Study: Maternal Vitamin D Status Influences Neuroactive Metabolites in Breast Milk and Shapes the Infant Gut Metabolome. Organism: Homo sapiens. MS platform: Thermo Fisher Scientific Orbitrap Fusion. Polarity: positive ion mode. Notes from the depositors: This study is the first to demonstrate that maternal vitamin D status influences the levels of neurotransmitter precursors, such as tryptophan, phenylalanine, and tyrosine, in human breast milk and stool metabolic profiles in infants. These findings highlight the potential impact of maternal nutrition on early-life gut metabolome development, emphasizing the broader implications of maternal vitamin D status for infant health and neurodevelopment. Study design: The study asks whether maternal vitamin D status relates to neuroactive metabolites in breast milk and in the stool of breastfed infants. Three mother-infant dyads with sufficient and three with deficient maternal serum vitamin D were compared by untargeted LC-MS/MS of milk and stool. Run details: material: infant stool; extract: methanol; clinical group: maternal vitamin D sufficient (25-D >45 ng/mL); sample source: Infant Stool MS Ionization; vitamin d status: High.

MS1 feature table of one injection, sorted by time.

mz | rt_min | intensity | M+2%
347.316 | 28.67 | 6.5e4 | -
644.590 | 28.67 | 3.6e4 | -
121.966 | 28.67 | 3.4e4 | -
303.289 | 28.67 | 3.2e4 | -
425.378 | 28.67 | 2.5e4 | -
531.477 | 28.67 | 2.5e4 | -
364.342 | 28.67 | 2.5e4 | -
475.399 | 28.67 | 2.5e4 | -
129.055 | 28.67 | 2.5e4 | -
548.442 | 28.67 | 2.2e4 | -
182.009 | 28.67 | 2.1e4 | -
146.980 | 28.72 | 1.0e5 | -
643.587 | 28.72 | 9.4e4 | -
475.414 | 28.72 | 8.1e4 | -
261.131 | 28.72 | 6.9e4 | -
112.018 | 28.72 | 5.5e4 | -
173.078 | 28.72 | 2.9e4 | -
129.055 | 28.72 | 1.9e4 | -
532.410 | 28.72 | 1.8e4 | -
565.566 | 28.72 | 1.7e4 | -
533.387 | 28.72 | 1.6e4 | -
129.055 | 28.76 | 1.8e4 | -
139.988 | 28.82 | 8.6e4 | -
123.964 | 28.82 | 1.9e4 | -
111.020 | 28.85 | 1.2e5 | -
146.980 | 28.88 | 9.8e4 | -
114.091 | 28.89 | 2.3e4 | -
550.628 | 28.89 | 1.7e4 | -
604.486 | 28.93 | 5.0e4 | -
641.571 | 28.93 | 1.9e4 | -
639.555 | 28.94 | 2.3e4 | -
365.320 | 28.94 | 1.7e4 | -
573.455 | 28.94 | 1.6e4 | -
129.055 | 28.95 | 2.0e4 | -
644.590 | 28.96 | 4.3e4 | -
476.418 | 28.96 | 1.6e4 | -
603.482 | 28.97 | 1.2e5 | -
531.408 | 28.97 | 3.8e4 | -
550.628 | 28.97 | 1.7e4 | -
146.980 | 28.98 | 1.0e5 | -
121.966 | 28.99 | 3.3e4 | -
139.988 | 29.00 | 1.0e5 | -
207.124 | 29.00 | 3.0e4 | -
100.510 | 29.00 | 2.7e4 | -
114.091 | 29.00 | 2.5e4 | -
130.159 | 29.00 | 1.7e4 | -
112.018 | 29.01 | 5.6e4 | -
146.980 | 29.07 | 8.7e4 | -
111.020 | 29.09 | 1.2e5 | -
434.301 | 29.10 | 1.7e4 | -
139.988 | 29.10 | 1.1e5 | -
349.183 | 29.10 | 3.5e4 | -
393.210 | 29.10 | 2.6e4 | -
437.236 | 29.10 | 1.7e4 | -
617.480 | 29.10 | 1.5e4 | -
146.980 | 29.14 | 1.0e5 | -
121.966 | 29.14 | 2.6e4 | -
195.123 | 29.16 | 1.9e4 | -
247.167 | 29.21 | 7.1e4 | -
305.157 | 29.21 | 5.2e4 | -
409.271 | 29.21 | 3.4e4 | -
642.481 | 29.21 | 2.6e4 | -
395.313 | 29.21 | 2.6e4 | -
576.535 | 29.21 | 1.9e4 | -
531.257 | 29.21 | 1.7e4 | -
470.420 | 29.21 | 1.6e4 | -
603.482 | 29.25 | 9.7e4 | -
531.477 | 29.25 | 7.0e4 | -
547.439 | 29.25 | 6.1e4 | 5
641.478 | 29.25 | 5.3e4 | -
587.464 | 29.25 | 4.2e4 | -
561.449 | 29.25 | 4.2e4 | -
569.433 | 29.25 | 4.0e4 | -
548.377 | 29.25 | 3.9e4 | -
531.408 | 29.25 | 3.7e4 | -
388.342 | 29.25 | 3.4e4 | -
228.196 | 29.25 | 3.1e4 | -
589.480 | 29.25 | 3.1e4 | -
613.480 | 29.25 | 3.0e4 | -
419.316 | 29.25 | 2.8e4 | -
639.556 | 29.25 | 2.8e4 | -
339.345 | 29.25 | 2.7e4 | -
641.571 | 29.25 | 2.5e4 | -
395.220 | 29.25 | 2.3e4 | 35
419.352 | 29.25 | 2.0e4 | -
535.433 | 29.25 | 2.0e4 | -
441.298 | 29.25 | 1.9e4 | -
563.466 | 29.25 | 1.9e4 | -
617.481 | 29.25 | 1.9e4 | -
553.459 | 29.25 | 1.8e4 | -
458.384 | 29.25 | 1.8e4 | -
550.628 | 29.25 | 1.7e4 | -
384.347 | 29.25 | 1.7e4 | -
174.076 | 29.25 | 1.7e4 | -
129.055 | 29.25 | 1.7e4 | -
591.498 | 29.25 | 1.6e4 | -
605.426 | 29.25 | 1.6e4 | -
171.149 | 29.25 | 1.5e4 | -
111.020 | 29.27 | 9.9e4 | -
441.298 | 29.35 | 1.5e4 | -
